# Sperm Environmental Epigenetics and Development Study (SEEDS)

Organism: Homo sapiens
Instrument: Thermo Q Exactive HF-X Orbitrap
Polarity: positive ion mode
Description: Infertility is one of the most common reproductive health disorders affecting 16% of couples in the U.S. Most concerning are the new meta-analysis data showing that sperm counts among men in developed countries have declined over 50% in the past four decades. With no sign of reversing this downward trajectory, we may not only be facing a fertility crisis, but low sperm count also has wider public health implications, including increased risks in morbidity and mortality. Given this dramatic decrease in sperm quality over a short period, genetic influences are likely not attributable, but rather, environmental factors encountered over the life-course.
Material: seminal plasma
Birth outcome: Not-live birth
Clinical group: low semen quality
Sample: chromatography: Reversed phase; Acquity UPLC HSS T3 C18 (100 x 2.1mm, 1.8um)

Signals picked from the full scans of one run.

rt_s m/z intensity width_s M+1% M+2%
579 378.264 4.9e7 5 23 -
580 149.012 6.6e7 10 - -
580 164.984 5.5e7 24 - -
580 116.986 4.4e7 21 - -
586 393.224 3.0e8 5 22 2
586 317.211 1.8e8 4 22 2
586 353.232 1.3e8 4 22 -
586 299.200 1.0e8 4 20 -
586 335.221 7.8e7 4 23 -
586 380.279 6.3e7 5 - -
587 466.316 2.6e8 4 30 5
588 464.301 1.4e8 4 29 -
590 149.012 6.1e7 7 - -
593 139.073 4.1e7 24 - -
596 464.300 2.4e8 5 28 -
597 317.211 9.4e8 5 22 2
597 393.224 9.3e8 6 22 2
597 353.232 7.9e8 6 21 2
597 335.221 7.7e8 5 22 2
597 299.200 4.3e8 5 22 2
597 500.300 1.8e8 5 31 -
597 289.216 9.3e7 5 19 -
597 275.200 7.8e7 6 18 -
597 349.237 7.3e7 6 22 -
597 263.200 5.9e7 6 21 -
597 273.185 5.3e7 5 18 -
597 271.205 4.4e7 5 - -
597 281.190 3.8e7 5 22 -
597 291.195 3.7e7 5 17 -
600 395.240 2.0e8 4 22 -
600 319.227 1.3e8 4 - -
600 301.216 8.9e7 4 - -
600 337.237 6.4e7 4 - -
600 355.248 5.9e7 4 - -
605 498.285 5.4e7 4 31 -
611 393.225 1.2e8 7 21 2
611 353.232 6.6e7 6 22 2
611 317.211 4.3e7 7 21 -
611 335.221 4.1e7 7 21 -
612 371.183 8.0e7 8 22 -
612 149.012 6.4e7 7 - -
615 164.984 4.7e7 24 - -
615 139.073 4.3e7 24 - -
615 116.986 4.2e7 23 - -
622 405.224 2.4e8 5 23 3
622 365.232 1.0e8 5 23 -
623 315.195 1.8e9 5 22 2
623 297.185 3.4e8 5 21 2
623 279.174 4.9e7 6 23 -
623 213.127 4.1e7 5 16 -
624 333.206 2.6e9 5 22 2
624 373.198 1.7e9 6 22 2
624 351.216 1.5e8 6 21 2
624 723.408 6.3e7 5 41 8
626 389.163 4.0e7 8 21 -
631 139.073 4.5e7 13 6 -
631 164.984 4.4e7 25 - -
631 116.986 4.3e7 15 - -
634 149.012 6.6e7 16 - -
634 443.204 5.0e7 5 27 -
636 405.224 2.4e8 5 23 3
636 315.195 1.1e8 5 21 4
636 333.206 1.0e8 9 22 -
636 365.232 8.3e7 5 23 -
636 297.185 4.5e7 5 22 -
638 407.240 5.6e7 9 22 -
639 335.221 1.6e9 4 21 2
639 375.214 1.0e9 5 22 2
639 317.211 6.9e8 5 21 2
639 299.200 3.1e8 5 21 2
639 257.153 5.9e7 5 18 -
639 727.439 4.9e7 5 40 -
639 353.232 3.9e7 5 21 -
639 271.205 3.6e7 5 18 -
642 500.301 5.6e7 4 33 -
646 407.240 3.5e8 5 23 3
646 367.248 8.3e7 5 - -
646 349.237 5.0e7 8 22 -
649 375.214 1.4e9 5 22 2
649 335.221 9.1e8 5 22 2
649 317.211 8.3e8 4 21 2
649 299.200 7.3e8 4 21 2
649 271.205 5.6e7 5 19 -
649 275.164 5.4e7 4 16 -
649 257.153 4.8e7 4 16 -
649 391.179 4.8e7 6 20 4
649 281.190 3.9e7 4 20 -
649 289.216 3.8e7 6 21 -
653 405.225 6.1e7 4 23 -
655 407.240 1.5e8 6 23 3
655 367.248 4.2e7 4 23 -
656 149.012 7.3e7 8 - -
657 419.240 6.1e7 5 23 -
659 375.214 1.2e8 7 22 2
664 149.012 8.3e7 7 - -
669 149.012 8.2e7 18 - -
669 139.073 5.7e7 18 - -
672 139.073 4.9e7 6 - -
675 359.221 4.0e7 9 24 3
678 351.214 3.9e7 4 19 -
681 399.214 9.6e7 10 24 3
696 401.230 7.4e7 6 23 -
696 361.237 4.4e7 6 23 2
697 158.154 5.7e7 4 10 -
699 149.012 7.6e7 10 - -
699 373.199 6.2e7 7 22 2
700 303.157 6.0e7 6 - -
702 401.230 9.1e7 6 23 3
706 139.073 6.3e7 48 - -
708 149.012 8.7e7 17 - -
709 373.199 5.2e7 6 21 -
714 228.196 9.1e7 6 14 -
714 282.204 9.0e7 6 15 -
714 250.178 4.6e7 6 14 -
717 375.214 3.7e7 9 20 2
720 355.188 6.4e7 4 22 -
729 139.073 6.4e7 15 - -
729 377.230 6.2e7 4 22 -
731 329.172 9.2e7 4 19 -
733 375.214 2.2e8 4 21 2
733 317.211 1.0e8 4 21 -
733 335.221 8.4e7 4 21 -
733 299.200 6.5e7 4 21 -
736 149.012 9.5e7 16 - -
736 164.985 4.2e7 45 - -
736 166.985 3.8e7 36 - -
739 331.188 4.6e7 5 - -
739 391.209 4.0e7 6 20 -
740 139.073 6.8e7 14 - -
742 393.225 5.9e7 5 - -
742 335.222 4.4e7 5 21 2
744 377.230 4.4e8 5 21 -
744 337.237 2.2e8 5 22 -
744 301.216 1.8e8 5 22 -
744 319.227 1.8e8 5 21 -
744 355.188 7.2e7 5 21 2
747 288.290 8.0e7 7 18 2
747 398.241 5.8e7 4 - -
750 379.245 5.6e7 4 - -
751 149.012 9.3e7 9 - -
751 139.073 6.9e7 11 - -
761 164.985 4.3e7 20 - -
762 288.290 9.7e7 6 19 1
762 139.073 7.0e7 5 - -
765 249.110 5.3e7 6 13 -
767 149.012 1.1e8 19 3 1
767 166.985 4.6e7 46 - -
768 116.986 4.8e7 6 - -
770 389.230 4.3e7 5 - -
771 139.073 6.8e7 6 - -
771 116.986 5.5e7 32 - -
776 299.200 1.2e8 4 21 2
777 149.012 9.6e7 9 - -
780 357.204 4.2e8 6 22 2
780 317.211 2.3e8 6 22 2
780 335.222 2.1e8 6 22 -
783 139.073 7.6e7 36 - -
788 359.219 4.1e8 7 22 2
788 301.216 1.7e8 6 22 2
788 319.227 1.4e8 7 21 -
789 337.237 2.1e8 6 22 -
790 355.188 5.7e7 4 21 -
804 249.182 4.6e7 6 - -
806 316.321 5.7e7 6 21 -
812 249.182 4.7e7 5 15 -
815 149.012 9.8e7 22 - -
815 116.986 5.2e7 38 - -
818 316.321 4.1e7 6 19 2
825 149.012 9.8e7 6 - -
825 139.073 8.7e7 6 - -
825 118.123 3.6e7 8 - -
844 118.123 3.8e7 8 - -
845 149.012 9.4e7 22 - -
847 139.073 9.2e7 22 6 -
848 149.012 8.2e7 11 - -
848 116.986 4.3e7 22 - -
856 118.123 3.7e7 6 - -
859 335.125 1.5e8 5 21 -
864 301.141 1.3e8 6 18 -
869 139.073 8.6e7 16 - -
878 118.123 4.2e7 17 - -
880 164.985 5.0e7 159 - -
882 139.073 9.5e7 6 - -
891 149.012 7.1e7 6 - -
896 149.012 6.1e7 9 - -
897 139.073 8.9e7 36 - -
902 309.204 6.6e7 6 - -
905 118.123 4.4e7 11 - -
912 166.985 6.8e7 151 - -
921 149.012 4.5e7 6 - -
921 87.081 3.6e7 8 - -
924 164.985 4.8e7 21 - -
926 139.073 7.9e7 12 - -
931 325.235 3.8e8 4 18 -
932 285.242 5.5e7 4 - -
934 118.123 4.6e7 6 - -
935 139.073 6.5e7 5 - -
938 118.123 4.7e7 15 - -
940 496.340 5.1e8 4 27 4
940 518.322 1.1e8 4 26 -
